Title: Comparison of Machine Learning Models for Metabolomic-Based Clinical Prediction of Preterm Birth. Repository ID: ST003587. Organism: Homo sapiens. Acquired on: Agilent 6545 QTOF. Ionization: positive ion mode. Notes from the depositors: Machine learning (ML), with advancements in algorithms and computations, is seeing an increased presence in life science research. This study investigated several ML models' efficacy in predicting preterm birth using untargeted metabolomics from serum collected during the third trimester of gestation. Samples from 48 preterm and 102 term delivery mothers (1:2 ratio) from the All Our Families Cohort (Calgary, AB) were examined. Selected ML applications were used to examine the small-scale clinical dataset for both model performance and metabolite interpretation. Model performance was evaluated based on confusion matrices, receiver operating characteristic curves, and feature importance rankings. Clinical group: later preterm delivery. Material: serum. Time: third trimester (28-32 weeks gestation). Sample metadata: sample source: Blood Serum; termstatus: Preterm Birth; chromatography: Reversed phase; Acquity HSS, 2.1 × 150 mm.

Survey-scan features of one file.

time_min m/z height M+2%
9.65 313.096 1.1e3 -
9.65 597.897 7.5e2 -
9.65 252.126 7.2e2 -
9.65 282.622 7.0e2 -
9.65 548.273 6.5e2 -
9.65 363.176 4.2e3 -
9.65 311.125 6.9e2 -
9.66 577.390 3.6e3 -
9.66 453.244 2.1e3 -
9.66 439.777 1.8e3 -
9.66 259.126 8.0e2 -
9.66 270.623 1.4e3 -
9.66 578.864 1.2e3 -
9.67 524.273 1.3e3 -
9.67 425.213 2.7e3 -
9.68 578.362 1.8e3 -
9.68 293.150 1.0e3 -
9.68 575.884 8.2e2 -
9.68 435.197 6.5e2 -
9.68 140.068 3.4e3 -
9.69 578.391 1.3e3 -
9.69 303.646 1.1e3 -
9.69 334.197 1.1e3 -
9.70 627.297 3.4e3 -
9.70 855.562 8.4e2 -
9.70 287.632 2.0e3 -
9.70 621.280 1.1e3 -
9.71 289.631 1.8e3 -
9.71 798.977 9.1e2 -
9.71 547.296 8.7e2 -
9.71 844.474 6.6e2 -
9.71 678.294 6.5e2 -
9.71 604.290 1.9e3 -
9.71 287.129 1.6e3 -
9.71 548.298 1.1e3 -
9.71 550.302 9.6e2 -
9.71 546.794 7.7e2 101
9.71 563.310 7.2e2 -
9.72 288.633 4.2e3 -
9.72 801.986 3.2e3 -
9.72 558.292 1.2e3 63
9.72 619.255 8.7e2 -
9.72 483.246 7.8e2 -
9.72 810.977 6.3e2 -
9.72 272.159 6.0e2 -
9.72 642.245 5.6e2 -
9.72 255.192 3.6e3 -
9.72 813.985 1.4e3 -
9.72 271.658 1.0e3 -
9.72 607.400 9.6e2 -
9.72 281.642 6.8e2 -
9.72 275.161 6.0e2 -
9.73 551.311 2.4e3 -
9.73 200.200 1.5e3 -
9.73 811.536 1.4e3 -
9.73 628.297 1.1e3 -
9.74 563.374 1.5e3 -
9.74 300.633 9.5e2 -
9.74 634.307 8.6e2 -
9.74 651.297 5.8e2 -
9.75 519.348 2.2e3 -
9.75 514.393 7.2e2 -
9.76 417.263 3.8e3 -
9.76 453.244 2.4e3 -
9.76 470.367 8.3e2 -
9.76 341.207 6.4e2 -
9.77 475.323 3.7e3 -
9.77 426.341 6.2e2 -
9.77 314.340 1.0e3 -
9.78 556.349 2.7e3 -
9.78 417.764 1.6e3 -
9.78 511.249 3.5e3 -
9.78 219.195 2.4e3 -
9.79 236.221 9.6e2 -
9.79 414.785 8.6e2 -
9.79 265.176 5.7e2 -
9.79 553.871 1.0e3 -
9.81 533.364 3.1e3 -
9.81 411.270 3.0e3 -
9.81 273.109 3.1e3 -
9.81 556.851 1.6e3 -
9.81 246.623 6.4e2 -
9.81 554.373 6.3e2 -
9.81 476.273 5.8e2 -
9.81 471.286 5.7e2 -
9.82 454.291 1.8e3 -
9.82 363.177 7.2e2 -
9.83 347.161 1.4e3 -
9.83 179.588 5.7e2 -
9.84 534.336 3.6e3 -
9.84 437.192 2.8e3 -
9.84 202.590 1.6e3 -
9.84 307.187 7.1e2 -
9.84 673.923 6.3e2 -
9.84 223.103 6.2e2 -
9.85 531.858 1.3e3 -
9.86 395.249 3.0e3 -
9.86 391.163 2.2e3 -
9.86 534.838 2.0e3 -
9.86 767.510 1.9e3 -
9.86 347.181 1.6e3 -
9.86 379.207 1.9e3 -
9.86 311.197 1.2e3 -
9.86 295.164 5.9e2 -
9.87 315.230 7.5e2 -
9.87 263.197 9.7e2 -
9.87 673.422 7.0e2 -
9.87 295.166 6.0e2 -
9.88 513.326 7.8e2 -
9.89 501.332 7.2e2 -
9.89 297.146 8.2e2 -
9.90 510.347 9.1e2 -
9.90 580.290 6.4e2 -
9.91 339.213 3.6e3 -
9.91 512.824 2.4e3 -
9.93 509.845 1.6e3 -
9.93 651.409 1.2e3 -
9.93 270.315 6.5e2 -
9.94 512.323 4.3e3 -
9.94 723.485 3.2e3 -
9.94 373.237 9.1e2 -
9.95 489.338 2.0e3 -
9.95 317.207 7.6e2 -
9.95 718.529 6.1e2 -
9.95 648.931 5.7e2 -
9.95 546.354 1.8e3 -
9.95 568.335 6.8e2 -
9.95 421.745 6.0e2 -
9.96 292.654 6.7e2 -
9.96 315.193 6.4e2 -
9.97 310.156 3.2e3 26
9.97 328.178 7.3e2 -
9.98 185.588 3.7e3 -
9.98 161.096 2.2e3 -
9.98 194.593 2.0e3 -
9.98 629.396 1.7e3 -
9.98 249.183 1.5e3 -
9.98 393.157 1.5e3 -
9.98 101.950 1.5e3 -
9.98 332.220 1.1e3 -
9.98 107.967 8.1e2 -
9.98 209.117 7.4e2 -
9.98 203.106 5.8e2 -
9.98 490.811 2.4e3 -
9.98 206.101 1.7e3 -
9.98 370.257 1.3e3 -
9.98 215.106 1.2e3 -
9.98 449.148 8.9e2 -
9.98 299.160 6.7e2 -
9.99 331.187 4.1e3 -
9.99 487.832 1.6e3 -
9.99 157.083 1.2e3 -
9.99 100.075 6.1e2 -
10.00 142.976 1.2e3 -
10.00 423.197 1.6e3 -
10.00 570.354 6.8e2 -
10.01 626.918 7.9e2 -
10.01 400.721 7.7e2 -
10.01 479.319 6.8e2 -
10.02 186.185 9.3e2 -
10.03 498.254 6.9e2 -
10.03 91.007 1.4e3 -
10.04 246.623 3.1e3 -
10.04 201.975 8.0e2 -
10.05 679.458 3.3e3 -
10.05 539.317 9.7e2 -
10.05 607.383 2.4e3 -
10.05 465.819 1.4e3 -
10.05 257.150 6.9e2 -
10.06 429.141 8.4e2 -
10.06 305.208 6.7e2 -
10.06 505.310 5.9e2 -
10.07 327.192 1.2e3 -
10.07 604.905 1.0e3 -
10.07 523.249 9.9e2 -
10.07 329.207 1.8e3 -
10.07 680.462 1.1e3 -
10.07 608.386 6.4e2 -
10.08 467.260 1.5e3 -
10.08 466.320 8.4e2 -
10.09 202.590 6.8e2 -
10.09 603.297 3.4e3 -
10.09 595.255 9.3e2 -
10.09 269.642 8.5e2 -
10.09 913.604 6.8e2 -
10.09 429.742 6.6e2 -
10.10 297.146 3.6e3 -
10.10 597.280 1.2e3 -
10.10 313.670 6.0e2 -
10.10 105.110 5.7e2 -
10.10 296.145 1.4e3 -
10.10 522.795 1.0e3 -
10.10 808.976 8.8e2 -
10.10 654.294 7.5e2 -
10.10 277.631 7.4e2 -
10.10 457.305 7.2e2 -
10.10 605.406 6.5e2 -
10.10 535.292 6.0e2 -
10.11 580.290 2.2e3 -
10.11 524.298 2.1e3 -
10.11 276.633 1.8e3 -
10.11 762.977 1.6e3 -
10.11 526.301 1.3e3 -
10.11 799.979 1.2e3 -
10.11 618.245 7.2e2 -
10.11 356.526 6.6e2 -
10.11 298.144 1.8e3 -
10.11 459.246 8.7e2 -
10.12 534.292 1.3e3 -
10.12 295.642 1.2e3 -
10.12 808.474 1.1e3 -
10.12 523.297 8.2e2 -
10.13 540.317 1.4e3 -
10.13 598.268 6.2e2 -
10.13 790.994 1.2e3 -
10.13 604.300 6.8e2 -
10.13 298.645 5.6e2 -
10.14 292.654 2.4e3 -
10.15 280.170 5.8e2 -
10.15 582.892 1.1e3 -
10.15 445.311 8.5e2 -
10.16 267.171 1.9e3 -
10.16 585.872 1.6e3 -
10.16 98.984 1.1e3 -
10.16 405.732 6.2e2 -
10.16 299.160 8.9e2 -
10.16 298.176 7.2e2 -
10.17 309.181 3.8e3 -
10.17 140.068 3.1e3 -
10.17 583.393 6.8e2 -
10.17 221.117 5.8e2 -
10.18 585.370 2.6e3 -
10.19 476.293 6.9e2 -
10.19 869.578 8.0e2 -
10.19 586.373 6.5e2 -
10.20 446.284 4.5e3 -
10.20 635.432 3.1e3 -
10.20 443.806 1.5e3 -
10.21 366.195 6.4e2 -
10.21 525.265 6.1e2 -
10.21 447.286 5.6e2 -
10.22 446.785 2.2e3 -
10.22 377.192 1.2e3 -
10.22 377.155 6.4e2 -
10.22 702.443 6.0e2 -
10.23 365.192 3.6e3 -
10.23 544.336 2.2e3 -
10.23 552.364 7.1e2 -
10.23 475.958 5.9e2 -
10.23 280.654 1.7e3 -
10.24 563.357 3.9e3 -
10.24 343.223 4.4e3 -
10.25 560.879 1.5e3 -
10.25 319.223 2.0e3 -
10.26 680.430 8.8e2 -
10.28 424.772 1.5e3 -
10.28 530.353 6.0e2 -
10.29 461.284 6.9e2 -
10.29 243.134 9.6e2 -
10.30 421.793 1.0e3 -
10.30 539.367 9.7e2 -
10.30 825.552 1.3e3 -
10.30 287.197 8.5e2 -
10.31 541.343 4.4e3 -
10.31 424.271 3.9e3 -
10.31 204.138 3.4e3 -
10.31 345.166 6.9e2 -
10.32 349.197 2.2e3 -
10.32 538.866 1.8e3 -
10.33 665.441 7.1e2 -
10.33 425.275 6.0e2 -
10.34 591.406 2.0e3 -
10.34 502.288 1.1e3 -
10.34 259.631 1.1e3 -
10.34 658.918 9.8e2 -
10.35 480.307 3.9e3 -
10.35 621.415 1.3e3 -
10.36 293.207 7.3e2 -
10.36 655.939 7.0e2 -
10.36 438.296 1.3e3 -
10.36 178.088 1.1e3 -
10.36 592.408 6.0e2 -
10.37 203.580 7.6e2 -
10.37 333.165 6.0e2 -
10.38 399.174 2.6e3 -
10.38 577.390 2.0e3 -
10.38 658.417 1.5e3 -
10.38 393.157 1.1e3 -
10.38 354.262 8.8e2 -
10.38 410.147 7.2e2 -
10.38 572.434 6.1e2 -
10.39 416.164 1.2e3 -
10.39 520.334 9.3e2 -
10.39 328.178 8.8e2 -
10.39 639.385 6.7e2 -
10.39 291.089 6.4e2 -
10.40 224.093 1.2e3 -
10.40 528.408 9.3e2 -
10.40 533.364 3.2e3 -
10.40 519.832 2.3e3 -
10.40 249.183 1.1e3 -
10.41 434.753 7.6e2 -
10.41 781.526 1.8e3 -
10.41 531.351 1.5e3 -
10.41 365.134 8.9e2 -
10.41 634.427 6.1e2 -
10.42 402.258 2.2e3 -
10.42 285.152 1.1e3 -
10.42 548.377 1.1e3 -
10.42 285.203 6.5e2 -
10.42 516.853 1.8e3 -
10.42 484.382 1.3e3 -
10.42 508.337 7.7e2 -
10.43 289.640 2.2e3 -
10.43 636.404 1.7e3 -
10.43 633.926 9.3e2 -
10.43 606.305 7.0e2 -
10.43 288.640 6.5e2 -
10.44 290.638 8.5e2 -
10.44 612.322 7.2e2 -
10.44 104.106 1.7e3 -
10.44 517.354 1.0e3 -
10.44 623.298 9.1e2 -
10.45 247.226 9.5e2 -
10.45 402.759 9.0e2 -
10.45 504.342 8.2e2 -
10.45 440.356 1.0e3 -
10.46 636.905 1.3e3 -
10.46 263.197 9.5e2 -
10.46 396.331 8.0e2 -
10.46 308.278 7.8e2 -
10.46 331.223 2.3e3 -
10.46 480.343 1.0e3 -
10.46 533.148 9.1e2 -
10.47 482.359 2.1e3 -
10.47 260.656 8.1e2 -
10.48 352.303 6.9e2 -
10.49 545.379 1.4e3 -
10.50 277.179 3.2e3 -
10.50 476.320 1.6e3 -
10.50 318.062 1.5e3 -
10.50 175.111 1.0e3 -
10.50 249.124 9.4e2 -
10.50 418.740 7.3e2 -
10.51 203.106 3.0e3 -
10.51 199.093 2.9e3 -
10.51 259.063 2.0e3 -
10.51 367.148 1.7e3 -
10.51 178.580 1.5e3 -
10.51 459.293 1.3e3 -
10.51 320.058 5.9e2 -
10.51 57.069 2.3e3 -
10.51 296.152 8.0e2 -
10.51 165.055 7.9e2 -
10.52 300.089 1.6e3 -
10.52 614.893 1.6e3 -
10.52 361.130 1.2e3 -
10.52 611.913 1.1e3 -
10.52 591.306 7.0e2 -
10.52 486.326 6.3e2 -
10.53 494.840 1.9e3 -
10.53 738.503 7.4e2 -
10.53 495.306 6.9e2 -
10.54 614.391 2.5e3 -
10.55 497.819 2.2e3 -
10.55 547.379 1.1e3 -
10.56 495.341 1.0e3 -
10.56 495.640 5.6e2 -
10.57 737.500 2.1e3 -
10.57 124.964 1.2e3 -
10.57 380.244 6.8e2 -
10.57 283.223 1.3e3 -
10.57 581.368 7.3e2 -
10.57 321.238 6.1e2 -
10.59 709.451 5.9e2 -
10.60 140.951 1.4e3 -
10.60 480.631 6.7e2 -
10.60 537.338 7.8e2 -
10.60 298.346 6.2e2 -
10.61 592.880 1.8e3 -
10.61 472.827 1.6e3 -
10.62 589.900 1.2e3 -
10.62 493.312 8.6e2 -
10.63 365.135 3.5e3 -
10.63 475.806 2.2e3 -
10.63 473.328 9.0e2 -
10.63 405.259 7.9e2 -
10.63 317.208 7.4e2 -
10.64 592.378 2.9e3 -
10.64 361.233 9.3e2 -
10.64 449.285 7.4e2 -
10.64 70.493 6.1e2 -
10.65 399.197 1.7e3 -
10.65 236.164 1.4e3 -
10.65 138.980 6.8e2 -
10.66 335.182 1.3e3 -
10.66 161.096 1.2e3 -
10.66 464.312 1.2e3 -
10.66 262.143 2.5e3 -
10.66 444.306 8.6e2 -
